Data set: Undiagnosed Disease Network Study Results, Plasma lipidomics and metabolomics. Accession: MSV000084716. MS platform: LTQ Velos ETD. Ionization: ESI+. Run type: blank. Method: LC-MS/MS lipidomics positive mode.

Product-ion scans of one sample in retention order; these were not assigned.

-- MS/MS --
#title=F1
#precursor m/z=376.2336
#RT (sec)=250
ProductMz | Int.
---: | ---:
97.0618 | 12
99.0252 | 37
109.0543 | 5
111.1321 | 4
113.0470 | 11
115.0723 | 8
123.0871 | 8
141.1136 | 6
157.0520 | 51
169.1397 | 9
171.1430 | 5
299.1425 | 9
301.1854 | 5
313.1079 | 7
316.1790 | 5
341.1207 | 42
359.1882 | 100

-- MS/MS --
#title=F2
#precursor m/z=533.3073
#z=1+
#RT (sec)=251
ProductMz | Int.
---: | ---:
123.0985 | 8
124.1141 | 6
255.1351 | 8
289.1194 | 7
291.2179 | 6
329.1575 | 10
333.1852 | 7
343.0704 | 11
345.2711 | 5
347.1906 | 8
359.2077 | 9
360.2007 | 7
375.3301 | 6
391.1314 | 7
403.1963 | 31
433.2696 | 8
435.2881 | 7
445.3577 | 18
456.4126 | 7
457.3861 | 9
458.1833 | 8
459.1914 | 7
470.3873 | 7
471.2813 | 10
473.2074 | 36
475.3023 | 25
487.3165 | 9
489.2664 | 13
497.4643 | 11
498.3199 | 33
502.9777 | 5
514.6094 | 21
515.3911 | 100
516.3877 | 50
522.0739 | 14
524.8655 | 53

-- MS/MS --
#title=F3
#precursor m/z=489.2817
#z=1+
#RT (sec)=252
ProductMz | Int.
---: | ---:
197.1149 | 8
209.0860 | 9
227.1357 | 6
229.1122 | 7
255.2189 | 8
257.1167 | 8
269.1457 | 8
270.3095 | 6
283.1258 | 6
303.1558 | 9
319.0873 | 8
325.1784 | 8
327.2016 | 8
333.2518 | 9
359.1976 | 12
369.0868 | 10
391.0140 | 10
401.2130 | 15
412.2833 | 11
413.2889 | 6
415.3214 | 9
425.3865 | 13
427.2807 | 8
428.2504 | 7
429.1819 | 21
431.2292 | 11
436.2611 | 7
443.1709 | 15
445.2119 | 9
447.2650 | 10
453.3117 | 16
454.2816 | 37
470.5511 | 20
471.2745 | 96
472.2201 | 100
480.7477 | 51

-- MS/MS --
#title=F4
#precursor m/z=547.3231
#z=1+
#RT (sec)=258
ProductMz | Int.
---: | ---:
123.0689 | 7
227.1414 | 7
235.2479 | 6
279.2289 | 6
289.2197 | 7
303.2633 | 8
305.3313 | 6
341.2293 | 7
343.2739 | 8
345.2397 | 8
347.2182 | 7
355.2384 | 6
357.2078 | 12
359.1998 | 8
361.4251 | 6
377.3013 | 8
417.2781 | 43
433.4015 | 6
447.3402 | 8
449.1235 | 14
459.3962 | 28
470.3176 | 10
473.3546 | 12
485.4764 | 7
487.1649 | 34
489.3757 | 18
494.3750 | 10
496.5429 | 7
501.4382 | 7
503.3235 | 21
510.8978 | 7
512.0922 | 50
528.6921 | 39
529.4257 | 100
530.3306 | 84
538.6136 | 16

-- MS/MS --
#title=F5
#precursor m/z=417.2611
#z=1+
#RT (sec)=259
ProductMz | Int.
---: | ---:
97.1216 | 8
99.1114 | 11
109.1479 | 5
111.1100 | 7
113.0354 | 6
123.1048 | 7
139.1588 | 4
153.1282 | 5
157.1889 | 11
169.0964 | 6
341.1763 | 14
355.2361 | 8
358.1357 | 9
367.1706 | 5
373.3392 | 7
383.2057 | 30
399.3696 | 4
400.4227 | 30
401.2179 | 100

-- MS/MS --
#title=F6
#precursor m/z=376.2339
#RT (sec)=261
ProductMz | Int.
---: | ---:
95.0644 | 4
97.0728 | 13
99.0597 | 37
101.0947 | 5
109.1272 | 5
113.0554 | 12
115.0546 | 8
123.0452 | 9
125.1029 | 5
127.1286 | 4
139.0660 | 5
141.1000 | 8
157.0754 | 65
169.1549 | 8
171.1337 | 8
299.1839 | 10
301.1090 | 4
313.2953 | 6
316.0138 | 6
325.2466 | 4
331.2796 | 4
341.1307 | 51
357.4195 | 6
358.4414 | 35
359.1934 | 100

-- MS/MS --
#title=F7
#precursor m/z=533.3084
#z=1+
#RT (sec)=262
ProductMz | Int.
---: | ---:
181.1842 | 6
195.1388 | 6
255.1822 | 13
277.3321 | 6
289.1263 | 8
329.2375 | 6
343.1597 | 8
347.3448 | 7
349.1793 | 5
359.2669 | 8
360.2320 | 6
375.2505 | 6
385.1396 | 6
387.2725 | 7
401.2451 | 10
403.0533 | 31
419.2825 | 14
429.2918 | 6
433.2999 | 5
435.3007 | 15
445.2998 | 9
457.2908 | 8
459.2983 | 6
471.3489 | 10
473.2336 | 41
475.1969 | 21
480.3304 | 7
487.2823 | 5
489.3387 | 15
497.2505 | 19
498.2505 | 29
503.1008 | 6
505.3693 | 6
515.3134 | 100
516.2874 | 60
524.7947 | 47

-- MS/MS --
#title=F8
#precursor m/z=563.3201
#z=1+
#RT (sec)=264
ProductMz | Int.
---: | ---:
297.0721 | 10
319.2058 | 8
335.2147 | 13
345.2448 | 8
359.3059 | 8
363.3102 | 9
375.2176 | 8
377.3412 | 15
389.1795 | 11
390.3064 | 9
391.2467 | 11
393.4119 | 8
405.3465 | 8
431.3341 | 8
432.3352 | 14
433.2857 | 38
449.3326 | 14
459.3655 | 10
463.3937 | 12
465.2495 | 17
475.4185 | 24
487.2803 | 9
489.3218 | 8
501.4658 | 16
503.2146 | 44
505.3164 | 24
517.4144 | 22
518.5057 | 8
519.4423 | 8
527.3254 | 22
528.3886 | 27
544.6844 | 40
545.4356 | 100
546.4346 | 58
554.0626 | 8
554.9669 | 8

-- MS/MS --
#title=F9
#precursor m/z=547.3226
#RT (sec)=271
ProductMz | Int.
---: | ---:
157.0780 | 7
169.1611 | 7
211.1339 | 8
269.1934 | 7
303.2600 | 8
305.1950 | 9
329.0119 | 7
357.2039 | 8
359.1739 | 13
361.2279 | 8
362.2044 | 12
373.3130 | 8
387.2015 | 8
389.3120 | 7
417.2514 | 41
419.2528 | 7
431.2759 | 7
449.0735 | 15
459.2981 | 18
470.4199 | 15
471.2264 | 12
472.2622 | 13
473.3069 | 13
487.2695 | 34
489.2214 | 23
494.3042 | 9
501.2889 | 16
503.3620 | 11
511.3600 | 15
512.2311 | 32
515.2960 | 7
528.7493 | 42
529.4308 | 100
530.3003 | 71
538.9280 | 9
547.3220 | 63

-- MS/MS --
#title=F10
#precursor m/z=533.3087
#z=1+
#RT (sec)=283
ProductMz | Int.
---: | ---:
219.1093 | 7
253.1851 | 9
270.9818 | 8
299.1737 | 9
305.2207 | 7
307.2299 | 8
313.2195 | 9
331.2168 | 7
333.2869 | 8
343.2441 | 18
345.2585 | 7
347.3004 | 7
385.2083 | 7
403.3109 | 26
405.1919 | 9
413.2122 | 8
417.1879 | 8
419.2452 | 7
429.3130 | 8
435.2079 | 10
445.3488 | 21
456.3248 | 11
457.3565 | 10
458.3925 | 9
459.3882 | 8
473.1904 | 35
475.1814 | 25
487.3997 | 13
489.3511 | 17
497.2179 | 22
498.3071 | 30
514.4934 | 11
515.4207 | 100
516.3598 | 89
521.9229 | 12
525.0134 | 67

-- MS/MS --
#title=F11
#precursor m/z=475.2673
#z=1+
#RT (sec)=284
ProductMz | Int.
---: | ---:
113.0965 | 8
123.1494 | 7
157.1512 | 7
346.2072 | 10
399.1700 | 8
416.2443 | 5
425.3070 | 5
441.2181 | 20
457.5063 | 7
458.3713 | 13
459.3093 | 100

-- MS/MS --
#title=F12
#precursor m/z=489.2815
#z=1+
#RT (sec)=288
ProductMz | Int.
---: | ---:
123.0924 | 7
139.1448 | 4
169.0698 | 4
193.2076 | 5
223.1559 | 4
272.1744 | 4
285.0854 | 7
297.1787 | 4
304.2434 | 4
315.2377 | 5
335.2251 | 5
345.2626 | 6
357.1984 | 4
359.2784 | 17
375.2516 | 6
377.2742 | 4
389.3146 | 5
391.3155 | 8
401.3544 | 13
407.1740 | 5
412.2717 | 9
413.4318 | 4
415.1640 | 5
426.2666 | 4
427.1291 | 6
429.2029 | 24
431.3531 | 12
443.3969 | 7
445.3051 | 13
453.2847 | 16
454.2962 | 28
470.5753 | 11
471.3457 | 100
472.3469 | 65
477.9241 | 5
480.8227 | 54

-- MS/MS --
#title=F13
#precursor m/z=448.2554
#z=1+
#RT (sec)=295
ProductMz | Int.
---: | ---:
97.0782 | 18
99.0704 | 17
101.1292 | 9
109.0471 | 13
113.0396 | 20
115.0582 | 18
123.0838 | 13
124.9711 | 8
127.0923 | 6
131.1467 | 7
137.0874 | 8
139.1230 | 5
141.0122 | 16
155.1263 | 6
157.0725 | 13
165.1382 | 6
169.0628 | 30
181.1358 | 5
187.0786 | 10
204.1077 | 13
229.1628 | 7
243.1216 | 7
301.2469 | 7
318.2015 | 39
371.2967 | 13
373.1244 | 5
381.3291 | 9
385.3445 | 9
388.2407 | 7
395.2960 | 6
397.2410 | 7
403.2651 | 21
413.3136 | 40
429.3939 | 10
430.4250 | 36
431.2336 | 100

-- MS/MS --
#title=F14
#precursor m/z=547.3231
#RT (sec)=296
ProductMz | Int.
---: | ---:
255.2086 | 5
267.2937 | 5
285.1817 | 6
286.1662 | 6
303.2049 | 4
309.2492 | 5
331.1840 | 7
359.1626 | 5
361.1993 | 6
375.3232 | 4
387.2308 | 5
416.3796 | 5
417.2549 | 28
427.3412 | 6
433.3347 | 5
443.3568 | 5
447.3241 | 8
459.2854 | 8
472.2887 | 4
473.4985 | 8
485.4173 | 7
487.2130 | 22
489.3077 | 17
501.4192 | 8
511.1949 | 8
512.4286 | 21
528.6738 | 27
529.4502 | 100
530.3084 | 49
538.8067 | 6

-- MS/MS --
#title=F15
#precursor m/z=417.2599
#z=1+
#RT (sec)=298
ProductMz | Int.
---: | ---:
97.1061 | 9
99.0516 | 14
109.1021 | 4
111.1184 | 4
113.1347 | 10
115.0803 | 5
123.0987 | 8
157.1537 | 12
167.1590 | 5
169.1076 | 7
287.9516 | 6
341.1236 | 17
355.2075 | 8
358.2812 | 5
360.2379 | 4
373.3097 | 8
383.1743 | 43
401.2551 | 100

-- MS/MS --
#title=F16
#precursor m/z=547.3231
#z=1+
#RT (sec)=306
ProductMz | Int.
---: | ---:
168.8826 | 7
227.1885 | 7
302.2826 | 6
303.2117 | 8
319.2370 | 5
321.2191 | 6
333.3240 | 5
345.4037 | 6
357.2171 | 5
359.2239 | 6
361.2094 | 6
375.2932 | 7
405.4226 | 6
415.2930 | 5
417.2472 | 27
419.3768 | 5
443.3915 | 7
447.2835 | 8
449.2666 | 6
459.3558 | 15
470.2746 | 13
471.4608 | 9
473.3095 | 7
483.4564 | 6
487.2308 | 29
488.4440 | 6
489.3416 | 19
501.3441 | 14
503.3769 | 7
505.0294 | 7
511.3287 | 10
512.3705 | 30
528.8054 | 33
529.4822 | 100
530.3885 | 68
538.8081 | 6

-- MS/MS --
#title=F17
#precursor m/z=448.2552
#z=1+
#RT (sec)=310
ProductMz | Int.
---: | ---:
97.0475 | 15
99.0738 | 15
101.1404 | 8
109.0390 | 12
111.1041 | 10
113.0810 | 11
115.1257 | 17
123.0725 | 14
125.0695 | 8
127.0391 | 7
131.0283 | 4
137.1696 | 8
139.1300 | 5
141.0882 | 10
155.1158 | 5
157.0306 | 14
169.0750 | 29
171.1419 | 5
187.0939 | 9
204.1054 | 10
227.2567 | 5
271.1603 | 4
301.2041 | 7
318.2039 | 33
355.7036 | 5
357.2133 | 5
371.2488 | 12
373.2562 | 4
381.3070 | 9
385.2195 | 7
397.2155 | 7
403.3481 | 17
412.3221 | 6
413.2266 | 32
430.3488 | 33
431.2173 | 100

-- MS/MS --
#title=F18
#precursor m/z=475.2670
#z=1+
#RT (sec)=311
ProductMz | Int.
---: | ---:
99.0522 | 5
111.1170 | 4
113.0429 | 7
123.1123 | 9
157.1082 | 8
346.2830 | 12
399.3152 | 8
413.3486 | 5
416.3309 | 6
420.2845 | 5
441.2727 | 20
457.3630 | 11
458.5443 | 24
459.3195 | 100

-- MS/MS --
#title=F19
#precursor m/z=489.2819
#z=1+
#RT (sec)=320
ProductMz | Int.
---: | ---:
123.0746 | 7
139.0830 | 4
169.1785 | 5
195.2053 | 4
211.0483 | 6
229.1960 | 5
253.0545 | 5
261.1381 | 5
269.1719 | 5
297.1732 | 7
299.0896 | 4
329.2106 | 4
331.1599 | 4
341.2215 | 5
348.9816 | 5
357.3333 | 6
359.1943 | 16
389.1705 | 5
401.2292 | 14
412.2819 | 6
413.3094 | 8
415.0793 | 7
426.3259 | 4
427.3117 | 5
429.2041 | 23
431.1707 | 16
433.3403 | 5
436.4584 | 4
443.3277 | 8
445.3302 | 7
453.1699 | 11
454.1708 | 11
461.5448 | 4
471.2640 | 100
472.2199 | 57
480.7876 | 30

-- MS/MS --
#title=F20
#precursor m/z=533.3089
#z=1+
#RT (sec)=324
ProductMz | Int.
---: | ---:
226.9714 | 7
255.1312 | 7
269.2686 | 7
321.1253 | 6
327.0844 | 8
329.1082 | 7
343.1764 | 9
359.2707 | 7
360.3789 | 7
361.1873 | 8
387.2826 | 7
403.2516 | 20
415.2425 | 7
419.3706 | 8
421.3880 | 7
429.2218 | 8
433.2798 | 10
435.3435 | 6
439.0428 | 8
445.3998 | 14
456.2382 | 8
457.2993 | 10
459.2094 | 15
461.2777 | 6
469.2907 | 6
472.7411 | 10
473.3711 | 37
475.2679 | 22
487.4449 | 11
489.3072 | 19
497.3078 | 13
498.2799 | 35
514.6571 | 15
515.3594 | 100
516.3422 | 55
524.8706 | 46

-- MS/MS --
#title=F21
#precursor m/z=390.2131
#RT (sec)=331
ProductMz | Int.
---: | ---:
97.0855 | 5
99.0418 | 9
113.0641 | 5
123.1442 | 5
157.1296 | 6
169.0612 | 6
260.2250 | 4
313.1973 | 9
315.0565 | 5
327.1309 | 6
330.2804 | 6
345.2130 | 5
355.2891 | 17
371.2580 | 6
372.2658 | 21
373.1602 | 100

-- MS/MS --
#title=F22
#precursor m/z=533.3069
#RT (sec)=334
ProductMz | Int.
---: | ---:
123.1430 | 7
233.1508 | 6
255.1555 | 6
267.1678 | 7
271.2106 | 5
289.1992 | 7
315.2794 | 6
329.3815 | 5
343.2899 | 10
345.2239 | 11
347.3167 | 5
349.3452 | 6
359.3301 | 6
360.2735 | 5
361.2865 | 5
377.2359 | 8
389.3023 | 5
403.2162 | 24
419.3079 | 9
433.2438 | 7
445.3004 | 13
456.3292 | 7
457.3710 | 5
458.2908 | 5
471.4406 | 7
473.2451 | 34
475.1808 | 18
487.3352 | 12
488.4767 | 7
489.4378 | 10
497.3489 | 14
498.3771 | 20
514.4395 | 15
515.3479 | 100
516.2900 | 50
524.8856 | 40

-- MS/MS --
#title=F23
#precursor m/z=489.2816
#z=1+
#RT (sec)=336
ProductMz | Int.
---: | ---:
123.0854 | 6
197.1826 | 4
221.0219 | 4
250.0266 | 5
283.0625 | 6
285.2030 | 5
297.2283 | 5
317.2211 | 6
329.2848 | 5
341.0638 | 4
359.2419 | 14
361.1803 | 5
373.2110 | 4
377.2753 | 4
384.9835 | 4
389.2917 | 7
390.9451 | 4
400.3044 | 4
401.2476 | 14
412.3458 | 6
415.2381 | 5
427.3059 | 6
429.1659 | 17
431.3900 | 13
443.2448 | 6
445.3649 | 13
447.3131 | 5
453.2466 | 9
454.2939 | 17
471.2472 | 100
472.3362 | 56
478.0540 | 7
480.8061 | 42

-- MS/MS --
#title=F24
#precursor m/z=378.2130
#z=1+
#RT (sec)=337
ProductMz | Int.
---: | ---:
97.1348 | 50
101.0487 | 37
123.0719 | 37
125.1146 | 15
131.1082 | 10
137.0991 | 19
139.1591 | 9
141.1034 | 33
142.0880 | 17
151.0864 | 7
155.0142 | 19
157.1622 | 50
159.1275 | 10
165.1472 | 10
169.1099 | 10
171.1159 | 13
183.1082 | 10
185.2180 | 6
193.2282 | 6
211.1713 | 6
231.2491 | 6
248.2645 | 42
265.2606 | 8
287.2448 | 8
290.2910 | 9
311.3057 | 17
315.2173 | 8
317.3951 | 9
318.2442 | 23
320.3667 | 17
332.2133 | 9
342.3305 | 10
343.1941 | 38
360.3305 | 100
361.1665 | 98
361.9190 | 7

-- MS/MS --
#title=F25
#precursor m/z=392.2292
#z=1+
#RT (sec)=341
ProductMz | Int.
---: | ---:
99.0917 | 24
101.0901 | 11
109.1466 | 6
111.0876 | 12
113.0704 | 28
115.1526 | 13
123.1471 | 11
125.0606 | 8
127.1208 | 12
138.9924 | 5
141.1847 | 9
149.0604 | 16
150.1651 | 7
153.1792 | 7
157.0668 | 32
167.1156 | 6
169.0411 | 7
171.1584 | 6
187.0976 | 6
209.1460 | 5
262.2234 | 8
279.2083 | 10
280.2216 | 12
315.2016 | 6
325.2487 | 5
329.2664 | 16
332.1844 | 7
333.1738 | 7
334.1179 | 6
341.2450 | 9
346.1646 | 5
348.3487 | 7
357.3165 | 31
373.4245 | 18
374.3111 | 62
375.1577 | 100

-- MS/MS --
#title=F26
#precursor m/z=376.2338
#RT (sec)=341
ProductMz | Int.
---: | ---:
97.0827 | 14
99.0525 | 43
101.0798 | 5
109.0799 | 5
111.1363 | 6
113.0388 | 9
115.1126 | 5
123.1125 | 9
124.9803 | 5
137.0919 | 5
141.1566 | 6
155.1607 | 4
157.0428 | 56
169.0798 | 6
171.0875 | 4
255.1608 | 4
299.1689 | 7
301.1527 | 7
313.1500 | 6
315.9711 | 6
325.2704 | 5
341.2093 | 41
357.3786 | 6
358.3351 | 24
359.1895 | 100

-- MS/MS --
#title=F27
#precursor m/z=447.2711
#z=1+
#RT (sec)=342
ProductMz | Int.
---: | ---:
97.0595 | 14
99.0154 | 15
101.0925 | 10
109.0557 | 12
111.0901 | 8
113.1131 | 12
115.0292 | 12
123.0626 | 15
125.1031 | 7
127.1277 | 5
131.1132 | 5
137.0422 | 5
139.1701 | 5
141.1062 | 10
143.0376 | 7
153.0928 | 6
157.0940 | 14
165.1328 | 5
169.1504 | 25
187.1122 | 8
204.0312 | 10
229.0212 | 6
243.1710 | 5
318.2263 | 28
327.1881 | 5
371.1751 | 14
381.2202 | 6
385.4326 | 8
402.4794 | 5
403.3308 | 22
412.3924 | 7
413.2381 | 32
429.3025 | 14
430.4259 | 35
431.2325 | 100
432.1532 | 5

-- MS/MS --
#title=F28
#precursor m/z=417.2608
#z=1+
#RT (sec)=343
ProductMz | Int.
---: | ---:
97.0896 | 8
99.0037 | 11
111.1218 | 4
113.0745 | 8
123.0766 | 6
125.0698 | 5
139.1309 | 4
153.1728 | 4
157.1355 | 9
169.1441 | 6
341.2682 | 13
355.2510 | 9
358.2392 | 5
373.2622 | 6
383.2531 | 25
399.6553 | 6
400.4257 | 23
401.1834 | 100

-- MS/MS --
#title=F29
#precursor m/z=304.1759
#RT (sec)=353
ProductMz | Int.
---: | ---:
97.1094 | 5
99.0786 | 10
111.1221 | 4
113.0859 | 5
169.1802 | 6
215.2736 | 8
227.0796 | 7
241.2357 | 5
269.1404 | 14
286.2753 | 22
287.1273 | 100

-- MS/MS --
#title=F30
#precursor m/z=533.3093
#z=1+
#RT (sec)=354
ProductMz | Int.
---: | ---:
123.1128 | 5
179.0642 | 7
253.2562 | 5
255.1071 | 6
289.1684 | 4
303.2207 | 4
305.2289 | 4
311.2228 | 5
327.1921 | 6
343.2388 | 5
345.2379 | 5
359.2417 | 5
373.3288 | 4
389.3084 | 6
403.1721 | 19
419.2983 | 6
429.3388 | 6
431.3348 | 6
433.3888 | 7
435.1873 | 4
445.3796 | 15
456.4538 | 6
457.4610 | 6
458.3268 | 5
459.2361 | 9
471.3498 | 9
473.2360 | 35
475.2364 | 19
487.3298 | 6
489.3843 | 7
497.3723 | 7
498.2988 | 23
515.2443 | 100
516.3008 | 52
522.0421 | 11
524.8550 | 34

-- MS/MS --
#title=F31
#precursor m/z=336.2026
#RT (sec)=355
ProductMz | Int.
---: | ---:
95.1309 | 6
97.1081 | 9
101.0505 | 13
109.0745 | 7
111.0915 | 8
113.1481 | 4
115.1017 | 12
123.0517 | 14
157.0583 | 6
169.0722 | 5
173.1488 | 4
189.1471 | 7
204.1499 | 6
206.1663 | 7
222.0898 | 4
247.2334 | 5
248.2656 | 10
260.2650 | 4
261.1719 | 6
274.1614 | 7
276.1883 | 14
277.3070 | 8
278.3169 | 8
285.2900 | 9
290.3522 | 5
292.2130 | 5
300.2628 | 16
301.1606 | 9
318.2395 | 100
319.2099 | 49

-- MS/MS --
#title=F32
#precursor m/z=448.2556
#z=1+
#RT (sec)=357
ProductMz | Int.
---: | ---:
97.0743 | 15
99.0551 | 17
101.0701 | 12
109.0864 | 15
111.0476 | 14
113.0654 | 14
115.0473 | 18
123.0481 | 19
124.9978 | 10
127.0842 | 7
137.0867 | 7
141.1338 | 17
153.1545 | 6
157.1234 | 14
165.1544 | 6
169.0690 | 31
187.2222 | 9
204.2324 | 9
229.1379 | 6
301.1561 | 7
318.1893 | 45
329.2695 | 7
371.2108 | 15
372.9351 | 7
381.2983 | 9
385.3846 | 7
388.2749 | 10
395.2205 | 7
397.2650 | 8
401.3604 | 6
403.3098 | 41
412.4069 | 7
413.2251 | 43
429.3625 | 22
430.5138 | 51
431.2682 | 100

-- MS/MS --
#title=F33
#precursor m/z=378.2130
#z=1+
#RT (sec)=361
ProductMz | Int.
---: | ---:
85.0921 | 13
99.1378 | 63
109.0624 | 26
111.0416 | 26
113.1187 | 50
117.0935 | 8
123.1223 | 22
129.1071 | 10
131.1606 | 10
137.1453 | 13
139.1432 | 7
141.0718 | 43
153.1450 | 8
157.1189 | 52
171.1802 | 20
183.1736 | 8
191.1863 | 8
203.1176 | 6
219.2118 | 9
231.1642 | 23
233.2330 | 7
243.2012 | 7
248.2228 | 51
278.2599 | 6
287.2485 | 14
289.3025 | 14
290.3377 | 15
301.1213 | 8
315.3384 | 7
318.2437 | 38
319.2071 | 8
334.1322 | 8
336.2336 | 9
343.3063 | 19
360.3444 | 100
361.2824 | 92

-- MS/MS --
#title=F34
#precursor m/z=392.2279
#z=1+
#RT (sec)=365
ProductMz | Int.
---: | ---:
97.0839 | 25
99.1090 | 25
109.1270 | 9
111.0974 | 15
113.0914 | 28
115.1108 | 10
121.1262 | 9
123.1291 | 13
125.1475 | 6
127.1309 | 7
131.1138 | 6
137.0325 | 6
139.0537 | 6
149.0840 | 19
150.0280 | 9
153.1896 | 7
156.9987 | 26
167.0233 | 10
169.1704 | 7
171.0966 | 11
195.2183 | 6
219.1607 | 6
261.1586 | 7
262.2181 | 12
279.2023 | 10
280.2576 | 13
329.3528 | 21
332.1898 | 13
333.1840 | 10
334.2482 | 6
341.2230 | 10
347.3655 | 6
357.1649 | 41
373.1848 | 26
374.2856 | 80
375.1826 | 100

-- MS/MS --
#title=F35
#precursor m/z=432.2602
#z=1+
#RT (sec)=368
ProductMz | Int.
---: | ---:
97.1301 | 4
99.1232 | 4
111.1193 | 4
113.0764 | 5
123.0500 | 4
171.1246 | 4
302.2280 | 5
381.1352 | 4
397.2337 | 13
415.2659 | 100

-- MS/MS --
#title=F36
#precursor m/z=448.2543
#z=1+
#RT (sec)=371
ProductMz | Int.
---: | ---:
97.0615 | 13
99.0147 | 16
101.0057 | 9
109.0529 | 13
111.1257 | 8
113.0449 | 16
115.1113 | 15
123.0154 | 15
125.0623 | 8
127.1602 | 8
137.1528 | 6
139.0571 | 8
141.0718 | 15
157.1368 | 17
169.1087 | 30
187.1655 | 9
204.0995 | 7
243.1717 | 5
289.2386 | 5
301.1789 | 6
318.2238 | 35
321.1700 | 5
329.1538 | 7
370.3251 | 5
371.1977 | 10
381.2778 | 9
385.2248 | 8
388.2654 | 9
397.3013 | 8
403.2705 | 34
412.4584 | 9
413.3368 | 32
429.3131 | 16
430.3969 | 41
431.2547 | 100
439.7087 | 7

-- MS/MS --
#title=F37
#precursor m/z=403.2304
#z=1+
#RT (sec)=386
ProductMz | Int.
---: | ---:
273.0798 | 6
283.2162 | 16
329.0894 | 100
343.2495 | 4
361.1948 | 10
384.4152 | 8
385.2665 | 25
386.1565 | 18

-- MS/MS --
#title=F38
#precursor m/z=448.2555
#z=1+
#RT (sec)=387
ProductMz | Int.
---: | ---:
97.1363 | 13
99.0910 | 16
101.0655 | 8
109.1260 | 12
111.0450 | 7
113.0568 | 10
115.1319 | 19
123.0905 | 17
125.0646 | 9
127.0278 | 8
137.1243 | 7
139.0755 | 7
141.1252 | 17
155.0696 | 7
157.0572 | 25
169.0648 | 26
187.0874 | 7
204.0870 | 12
229.1263 | 7
290.2175 | 9
318.1567 | 34
329.1118 | 8
371.2498 | 13
381.2490 | 7
385.2826 | 7
388.1898 | 7
395.3110 | 7
397.2750 | 7
402.4487 | 8
403.2753 | 42
412.4770 | 13
413.1879 | 38
429.3474 | 21
430.3507 | 38
431.2137 | 100
439.7867 | 13

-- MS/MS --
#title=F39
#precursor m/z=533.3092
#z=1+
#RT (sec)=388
ProductMz | Int.
---: | ---:
123.1213 | 4
247.2238 | 4
255.1964 | 8
287.2112 | 4
289.2228 | 4
329.2536 | 5
331.2891 | 5
333.3232 | 5
345.3024 | 5
347.3144 | 5
359.3578 | 9
360.3341 | 4
375.2644 | 8
389.4183 | 5
401.2869 | 5
402.2416 | 5
403.2263 | 18
417.3108 | 5
419.3314 | 9
433.2974 | 8
445.3200 | 17
457.3983 | 8
459.4059 | 7
471.4180 | 7
472.7680 | 8
473.4442 | 34
475.2708 | 18
477.3738 | 5
487.4365 | 10
489.3672 | 11
497.4395 | 12
498.4202 | 17
515.3197 | 100
516.2901 | 43
524.2484 | 6
524.8906 | 36

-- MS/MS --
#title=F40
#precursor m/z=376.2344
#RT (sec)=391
ProductMz | Int.
---: | ---:
99.0305 | 39
109.1231 | 5
111.0834 | 7
113.0900 | 12
115.0752 | 6
123.0789 | 8
141.0508 | 6
153.1064 | 5
157.0626 | 56
169.0489 | 9
171.0957 | 6
215.1573 | 4
288.2191 | 4
299.1375 | 7
313.1964 | 5
316.2188 | 7
331.1885 | 4
341.3079 | 40
357.2455 | 5
358.2443 | 24
359.1756 | 100
